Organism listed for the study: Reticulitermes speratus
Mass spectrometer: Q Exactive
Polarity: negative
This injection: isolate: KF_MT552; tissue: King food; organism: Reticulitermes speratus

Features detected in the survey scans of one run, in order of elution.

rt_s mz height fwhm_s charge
1355 283.1916 1.1e4 11 -
1355 254.9395 1.1e4 22 -
1355 331.1767 1.1e4 54 -
1355 327.1810 1.1e4 26 -
1355 407.8622 1.0e4 17 -
1355 277.9041 9.8e3 17 -
1357 291.8652 1.5e4 22 -
1359 453.3957 5.2e4 32 -
1359 389.1824 1.3e4 54 -
1361 315.1450 2.0e4 47 -
1362 501.2339 5.6e4 10 -
1362 232.9310 4.6e4 18 -
1365 351.8681 3.6e4 12 -
1365 229.9368 1.8e4 18 -
1365 225.0074 1.1e4 28 -
1365 243.1237 9.7e3 80 -
1367 393.2782 2.8e4 16 -
1367 257.1032 2.1e4 28 -
1367 289.1297 1.5e4 88 -
1367 374.9902 1.3e4 48 -
1369 566.2174 5.3e4 14 -
1369 504.2295 4.3e4 19 -
1369 249.0669 4.1e4 100 -
1369 493.4274 3.1e4 10 -
1369 283.2642 2.8e4 10 -
1369 273.0983 2.3e4 26 -
1369 345.1558 2.2e4 25 -
1369 299.1499 2.1e4 20 -
1369 271.1189 2.1e4 24 -
1369 317.1608 1.8e4 78 -
1369 243.0871 1.7e4 30 -
1369 391.1979 1.7e4 20 -
1369 401.1821 1.7e4 48 -
1369 343.1400 1.6e4 28 -
1369 299.1138 1.5e4 53 -
1369 315.1089 1.5e4 40 -
1369 481.2299 1.5e4 25 -
1369 371.2079 1.5e4 20 -
1369 298.1564 1.4e4 40 -
1369 359.1718 1.4e4 246 -
1369 433.2088 1.3e4 30 -
1369 285.0984 1.3e4 38 -
1369 328.9845 1.0e4 68 -
1371 281.2486 2.7e4 10 -
1371 477.2346 2.1e4 22 -
1371 371.1715 1.7e4 12 -
1371 544.2353 1.7e4 12 -
1373 409.2786 4.3e4 8 -
1373 280.9832 3.5e4 28 -
1373 647.1584 2.9e4 19 -
1373 313.1296 2.1e4 17 -
1373 255.2329 2.0e4 10 -
1373 255.0874 1.9e4 8 -
1373 419.1927 1.9e4 12 -
1373 329.2332 1.7e4 8 -
1373 327.1452 1.6e4 8 -
1373 407.1917 1.6e4 20 -
1373 241.1079 1.4e4 95 -
1375 523.2535 5.5e4 13 -
1375 403.1980 1.9e4 28 -
1375 331.1401 1.8e4 49 -
1375 329.1609 1.6e4 30 -
1377 521.2156 2.3e4 12 -
1377 372.9021 9.1e3 40 -
1379 283.1917 1.4e4 63 -
1379 340.8600 1.3e4 25 -
1383 350.8587 2.3e4 93 -
1383 434.8597 1.1e4 23 -
1383 254.9396 1.0e4 27 -
1385 397.3329 2.4e4 12 -
1385 369.8445 1.3e4 12 -
1385 387.8759 1.1e4 52 -
1385 349.9065 1.1e4 25 -
1385 310.9941 9.8e3 23 -
1387 342.0522 1.4e4 31 -
1387 308.9059 1.3e4 136 -
1387 305.9270 1.2e4 23 -
1389 313.2752 1.6e4 12 -
1389 253.9551 1.0e4 18 -
1389 288.9894 9.7e3 19 -
1389 411.0080 8.9e3 21 -
1391 270.9710 4.1e4 152 -
1391 482.8125 1.8e4 91 -
1393 258.9166 1.9e4 28 -
1393 437.4009 1.8e4 17 -
1393 313.9687 1.5e4 32 -
1393 486.0742 1.2e4 19 -
1393 387.8346 1.1e4 23 -
1393 493.8201 1.0e4 19 -
1393 235.9987 1.0e4 13 -
1395 260.9833 1.8e4 33 -
1395 382.8750 1.5e4 32 -
1395 356.9239 1.2e4 36 -
1395 351.9051 9.0e3 40 -
1395 326.8467 8.9e3 41 -
1396 336.9310 1.9e4 31 -
1396 291.8653 1.5e4 93 -
1396 334.9560 1.2e4 41 -
1396 387.1666 1.1e4 11 -
1396 259.0825 9.9e3 19 -
